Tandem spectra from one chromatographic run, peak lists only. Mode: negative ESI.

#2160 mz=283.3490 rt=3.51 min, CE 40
265.2546 : 100

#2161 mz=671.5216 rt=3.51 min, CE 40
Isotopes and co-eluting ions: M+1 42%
589.5165 : 44
365.2667 : 60
301.7947 : 7
283.2642 : 100
59.0126 : 10

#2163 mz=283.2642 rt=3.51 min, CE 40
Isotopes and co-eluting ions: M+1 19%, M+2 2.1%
283.2641 : 100
283.1882 : 1

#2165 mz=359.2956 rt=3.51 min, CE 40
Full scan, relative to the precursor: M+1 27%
359.2958 : 100
301.8102 : 11
301.7726 : 10
216.1037 : 5
70.8888 : 5
59.0128 : 7

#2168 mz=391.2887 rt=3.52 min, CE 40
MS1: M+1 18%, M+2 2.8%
331.2677 : 3
301.7860 : 2
59.0125 : 100

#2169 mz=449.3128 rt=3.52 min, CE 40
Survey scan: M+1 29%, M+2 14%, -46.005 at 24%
301.7903 : 100
283.2627 : 49
130.9248 : 31
96.3610 : 27
69.7502 : 28
63.6715 : 31

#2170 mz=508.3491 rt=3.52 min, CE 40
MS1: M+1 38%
301.7945 : 69
164.1299 : 10
102.8529 : 11
96.0976 : 12
61.9871 : 100
59.0125 : 18

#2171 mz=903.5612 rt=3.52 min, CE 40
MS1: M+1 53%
903.5654 : 100
459.2305 : 11
305.2492 : 15
301.7783 : 11
299.2577 : 49
269.1678 : 11
241.0121 : 27
218.1669 : 11
152.9957 : 11
78.9580 : 57

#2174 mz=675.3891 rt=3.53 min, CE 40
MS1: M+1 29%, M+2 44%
301.7841 : 5
105.9311 : 4
81.9502 : 4
61.9870 : 100

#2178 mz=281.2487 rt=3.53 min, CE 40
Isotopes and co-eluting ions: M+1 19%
281.2486 : 100
70.3147 : 1

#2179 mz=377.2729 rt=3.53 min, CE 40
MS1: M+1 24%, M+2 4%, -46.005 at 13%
301.7810 : 100
108.3751 : 86
60.0596 : 84
58.1224 : 81

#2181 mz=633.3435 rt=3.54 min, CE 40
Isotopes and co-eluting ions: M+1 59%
218.5772 : 6
202.6999 : 5
130.2427 : 6
120.6197 : 5
87.8847 : 6
86.1460 : 6
83.2874 : 5
61.9871 : 100
61.3913 : 5
58.5979 : 5

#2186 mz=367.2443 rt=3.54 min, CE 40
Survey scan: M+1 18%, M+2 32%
315.8616 : 67
301.7943 : 100
136.0928 : 60
104.0603 : 56
89.0936 : 47
59.0129 : 52

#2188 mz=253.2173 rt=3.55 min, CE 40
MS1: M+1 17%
253.2173 : 100
54.9418 : 1

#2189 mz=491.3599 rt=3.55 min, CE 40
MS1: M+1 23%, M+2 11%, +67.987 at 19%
491.3568 : 63
301.7961 : 100
87.9846 : 37
68.9086 : 36

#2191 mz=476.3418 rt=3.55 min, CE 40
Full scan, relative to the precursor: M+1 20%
476.3416 : 10
407.1469 : 10
339.3266 : 100
301.7978 : 15
76.0283 : 8

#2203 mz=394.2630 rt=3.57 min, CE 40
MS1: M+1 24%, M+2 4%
301.7930 : 19
101.9431 : 5
91.8614 : 5
61.9871 : 100

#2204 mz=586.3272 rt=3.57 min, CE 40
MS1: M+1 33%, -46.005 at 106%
301.8034 : 43
264.0977 : 11
134.6344 : 13
113.4943 : 13
107.7528 : 11
100.7769 : 14
86.6573 : 14
74.2566 : 12
63.4050 : 14
61.9871 : 100

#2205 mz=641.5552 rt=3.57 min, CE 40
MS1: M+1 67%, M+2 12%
309.2796 : 100
301.7975 : 9
266.2031 : 7
109.0404 : 7

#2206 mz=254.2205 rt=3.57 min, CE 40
254.2204 : 100
196.9173 : 9
138.1147 : 7
60.9581 : 8

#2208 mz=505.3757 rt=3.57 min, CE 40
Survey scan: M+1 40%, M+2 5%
445.3528 : 6
437.7717 : 4
301.8050 : 7
301.7699 : 4
91.0261 : 4
59.0125 : 100

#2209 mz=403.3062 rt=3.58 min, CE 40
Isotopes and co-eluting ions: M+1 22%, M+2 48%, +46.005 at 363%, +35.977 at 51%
403.3088 : 90
318.7478 : 42
301.7877 : 100
280.9701 : 47
268.2890 : 40
56.8915 : 43

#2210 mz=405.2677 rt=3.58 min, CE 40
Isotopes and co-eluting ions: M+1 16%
309.2822 : 100
301.8049 : 37
301.7733 : 24
53.9142 : 24

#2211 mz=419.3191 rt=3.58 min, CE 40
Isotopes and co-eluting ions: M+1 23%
144.9637 : 35
122.9159 : 36
64.9889 : 32
59.0127 : 100

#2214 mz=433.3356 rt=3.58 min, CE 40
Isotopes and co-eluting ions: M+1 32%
368.9635 : 25
301.8141 : 38
301.7741 : 50
59.0124 : 100

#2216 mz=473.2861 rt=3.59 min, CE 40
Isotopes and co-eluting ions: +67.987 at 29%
391.2830 : 71
332.6895 : 41
309.2803 : 100
301.8065 : 41
98.9661 : 33
61.9875 : 49
59.0125 : 57

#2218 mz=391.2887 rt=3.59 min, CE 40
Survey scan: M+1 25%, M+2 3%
391.2841 : 3
331.2674 : 2
309.2799 : 13
59.0125 : 100

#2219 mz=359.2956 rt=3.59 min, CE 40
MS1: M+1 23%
359.2951 : 100
301.7892 : 6
178.9253 : 4
59.0127 : 6

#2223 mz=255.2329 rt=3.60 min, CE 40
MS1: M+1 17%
255.2328 : 100
154.9470 : 1

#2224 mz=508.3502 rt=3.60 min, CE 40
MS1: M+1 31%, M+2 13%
301.7944 : 34
258.8723 : 14
256.1859 : 12
61.9871 : 100

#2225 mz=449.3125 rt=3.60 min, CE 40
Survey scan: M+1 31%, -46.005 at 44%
342.9773 : 19
305.3079 : 22
301.7891 : 100
287.9482 : 17
216.9121 : 18
90.9874 : 21

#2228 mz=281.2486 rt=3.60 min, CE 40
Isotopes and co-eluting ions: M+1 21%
281.3430 : 1
281.2485 : 100
281.1764 : 1

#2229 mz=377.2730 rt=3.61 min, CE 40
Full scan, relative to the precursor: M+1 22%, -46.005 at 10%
309.2810 : 100
301.7974 : 93
250.0746 : 36
171.0105 : 42
55.9300 : 39

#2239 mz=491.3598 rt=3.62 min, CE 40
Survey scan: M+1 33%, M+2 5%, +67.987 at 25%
397.3400 : 60
301.7990 : 100
301.7671 : 58
133.9516 : 59

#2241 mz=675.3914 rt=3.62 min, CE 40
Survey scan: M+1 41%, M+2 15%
512.4972 : 5
301.7835 : 9
100.0628 : 5
66.9146 : 4
61.9871 : 100

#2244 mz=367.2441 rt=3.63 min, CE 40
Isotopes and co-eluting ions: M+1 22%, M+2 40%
301.7935 : 100
226.7578 : 20
137.0524 : 17

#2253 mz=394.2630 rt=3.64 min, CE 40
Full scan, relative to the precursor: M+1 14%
301.7963 : 68
297.1620 : 13
131.9164 : 11
94.9850 : 12
61.9870 : 100
59.0127 : 16

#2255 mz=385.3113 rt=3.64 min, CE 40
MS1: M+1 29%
385.3116 : 100
301.8085 : 12
301.7667 : 5
128.8879 : 4
118.0338 : 4
70.1041 : 3
68.9579 : 3

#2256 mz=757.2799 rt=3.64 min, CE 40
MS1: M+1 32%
301.7801 : 6
128.5744 : 4
115.2674 : 4
89.2526 : 4
85.2779 : 5
84.8189 : 4
80.0198 : 4
61.9871 : 100
57.5932 : 4
56.6802 : 4

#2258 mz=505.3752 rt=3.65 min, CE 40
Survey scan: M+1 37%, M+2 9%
445.3546 : 10
406.3435 : 3
356.8994 : 2
301.7990 : 15
274.2985 : 2
128.0211 : 2
100.1229 : 3
65.8851 : 2
59.0125 : 100

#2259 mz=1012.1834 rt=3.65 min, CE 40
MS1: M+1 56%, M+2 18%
728.5225 : 41
513.9799 : 34
353.3027 : 36
301.8003 : 100
81.8936 : 31

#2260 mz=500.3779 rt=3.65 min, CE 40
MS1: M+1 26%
500.3781 : 100
353.4295 : 4
303.3647 : 4
301.7811 : 14
260.2474 : 4
208.8658 : 4
80.9641 : 6
79.9561 : 16
54.9737 : 3

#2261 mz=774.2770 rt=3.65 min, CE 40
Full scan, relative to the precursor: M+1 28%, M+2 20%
496.1578 : 2
375.7418 : 3
301.7955 : 3
251.7468 : 3
96.9588 : 100
79.9564 : 4

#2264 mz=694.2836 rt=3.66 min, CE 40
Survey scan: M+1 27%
694.2775 : 32
678.9731 : 19
528.7626 : 17
387.4397 : 18
355.2848 : 40
337.2756 : 68
301.7950 : 93
293.2845 : 100
263.9006 : 17

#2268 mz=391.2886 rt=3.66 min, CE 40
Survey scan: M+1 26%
59.0125 : 100

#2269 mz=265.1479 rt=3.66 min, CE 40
265.1482 : 86
133.8349 : 3
96.9589 : 100
79.9562 : 3

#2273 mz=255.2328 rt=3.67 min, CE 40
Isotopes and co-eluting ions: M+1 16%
255.2328 : 100
205.0458 : 1

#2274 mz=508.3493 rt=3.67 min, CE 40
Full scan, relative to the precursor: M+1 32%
301.7903 : 29
142.0109 : 14
131.0280 : 16
73.0307 : 16
69.0204 : 15
61.9870 : 100
59.0126 : 27

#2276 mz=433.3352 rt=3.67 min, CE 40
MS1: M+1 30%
404.0190 : 17
301.8030 : 28
169.0165 : 17
59.0126 : 100

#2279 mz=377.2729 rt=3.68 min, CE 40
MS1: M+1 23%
301.7839 : 100
286.7247 : 33
216.0292 : 31
79.8991 : 27

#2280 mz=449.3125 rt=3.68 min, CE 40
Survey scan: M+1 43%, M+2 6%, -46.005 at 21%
301.8015 : 100
232.8412 : 30
231.2946 : 30
79.9759 : 24

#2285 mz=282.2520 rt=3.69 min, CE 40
282.2518 : 100
263.0461 : 2
220.7471 : 2
160.8549 : 2
151.8392 : 3
106.1246 : 2
59.0103 : 2

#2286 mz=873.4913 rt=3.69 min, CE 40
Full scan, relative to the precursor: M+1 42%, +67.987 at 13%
791.4879 : 67
327.2322 : 42
301.7837 : 20
300.0653 : 14
270.0339 : 13
253.2167 : 100
239.8885 : 13
187.9101 : 13

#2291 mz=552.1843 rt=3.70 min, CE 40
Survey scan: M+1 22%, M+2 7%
552.1848 : 43
490.1851 : 5
487.0454 : 5
301.8008 : 7
227.2013 : 100
91.9727 : 4

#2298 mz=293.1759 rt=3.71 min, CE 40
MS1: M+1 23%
293.1773 : 53
249.1853 : 15
236.1302 : 6
236.1051 : 75
221.1793 : 4
221.1544 : 100
220.1468 : 57
205.1229 : 8
193.1593 : 43
192.1148 : 19
177.0918 : 6
136.0882 : 20
96.9588 : 19
95.0030 : 3
87.1083 : 3
71.0126 : 4
65.9116 : 3

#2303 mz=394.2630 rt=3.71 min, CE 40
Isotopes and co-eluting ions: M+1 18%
333.2451 : 12
301.8074 : 42
301.7648 : 20
224.2703 : 11
87.0664 : 10
61.9871 : 100
51.9935 : 9

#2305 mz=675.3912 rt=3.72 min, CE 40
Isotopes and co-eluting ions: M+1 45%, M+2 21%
584.3439 : 5
567.7487 : 5
556.2162 : 5
543.2502 : 4
301.8086 : 5
61.9870 : 100

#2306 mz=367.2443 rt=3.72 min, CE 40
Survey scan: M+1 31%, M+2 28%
324.8824 : 83
144.9269 : 97
117.9387 : 100
66.0811 : 81

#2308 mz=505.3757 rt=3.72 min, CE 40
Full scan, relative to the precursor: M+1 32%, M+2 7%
446.1486 : 3
445.3542 : 9
313.2563 : 4
301.7982 : 15
108.1356 : 3
59.0126 : 100
55.9971 : 3

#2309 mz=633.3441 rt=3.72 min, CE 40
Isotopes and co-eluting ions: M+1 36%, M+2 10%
301.7941 : 27
61.9870 : 100

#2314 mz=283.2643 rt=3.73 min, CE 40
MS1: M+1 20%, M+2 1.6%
283.2642 : 100
283.1916 : 1

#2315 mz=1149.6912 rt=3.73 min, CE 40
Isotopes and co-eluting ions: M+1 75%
1149.6932 : 100
802.9400 : 10
445.9874 : 9
360.6647 : 10
301.8104 : 14
301.7770 : 18
290.0878 : 58
220.1326 : 7
122.9171 : 8
87.0078 : 18

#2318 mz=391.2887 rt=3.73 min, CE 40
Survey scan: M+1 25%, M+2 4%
331.2683 : 3
59.0125 : 100

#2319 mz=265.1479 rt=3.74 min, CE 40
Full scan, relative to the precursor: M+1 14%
265.1481 : 97
238.1256 : 3
200.1346 : 3
166.1636 : 4
96.9589 : 100
89.9200 : 4
79.9561 : 3

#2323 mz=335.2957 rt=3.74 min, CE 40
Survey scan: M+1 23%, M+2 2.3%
335.2958 : 100
156.9072 : 1

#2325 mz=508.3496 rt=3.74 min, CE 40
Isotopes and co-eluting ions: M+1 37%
301.7835 : 22
294.7591 : 13
61.9870 : 100
59.0129 : 13

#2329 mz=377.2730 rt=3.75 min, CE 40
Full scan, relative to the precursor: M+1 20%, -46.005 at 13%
301.7827 : 100
235.2512 : 88
159.9081 : 70
92.9516 : 71

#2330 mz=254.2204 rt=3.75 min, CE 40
254.2203 : 100
239.2504 : 8
164.0821 : 8
66.8906 : 8

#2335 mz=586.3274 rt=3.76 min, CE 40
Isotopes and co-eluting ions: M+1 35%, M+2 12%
301.7838 : 52
197.0842 : 14
189.2573 : 13
117.8067 : 12
107.4528 : 13
80.4318 : 12
72.2314 : 12
72.2269 : 11
71.8263 : 11
61.9871 : 100

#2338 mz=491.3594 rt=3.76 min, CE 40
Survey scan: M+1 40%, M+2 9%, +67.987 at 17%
422.2851 : 75
263.2540 : 100
184.1559 : 80
114.8979 : 74
112.9855 : 92
71.9198 : 82

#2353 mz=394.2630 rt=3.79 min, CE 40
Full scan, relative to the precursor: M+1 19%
308.2974 : 12
301.7949 : 24
151.9755 : 13
61.9870 : 100
56.9753 : 9

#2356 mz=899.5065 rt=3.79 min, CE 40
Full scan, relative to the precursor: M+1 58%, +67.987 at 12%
817.5063 : 59
804.5932 : 15
327.2338 : 57
301.8025 : 20
283.2452 : 14
279.2328 : 100
246.9386 : 13
217.2644 : 14
152.9933 : 15
150.1440 : 12
91.9317 : 12
78.9580 : 43
75.0400 : 15

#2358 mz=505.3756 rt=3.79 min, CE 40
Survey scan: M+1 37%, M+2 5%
445.3506 : 7
301.7990 : 5
301.7632 : 3
240.9808 : 3
240.1064 : 3
105.0908 : 3
80.8932 : 3
59.0125 : 100

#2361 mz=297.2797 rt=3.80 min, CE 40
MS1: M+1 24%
297.2795 : 100
186.0628 : 2
183.0114 : 10
177.0702 : 2

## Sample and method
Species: Homo sapiens; Rickettsia parkeri
MS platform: Thermo Q Exactive HF hybrid Orbitrap
Sample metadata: material: A549 cells; time: 4 days; strain: A549; treatment: Rickettsia parkeri infection
Project: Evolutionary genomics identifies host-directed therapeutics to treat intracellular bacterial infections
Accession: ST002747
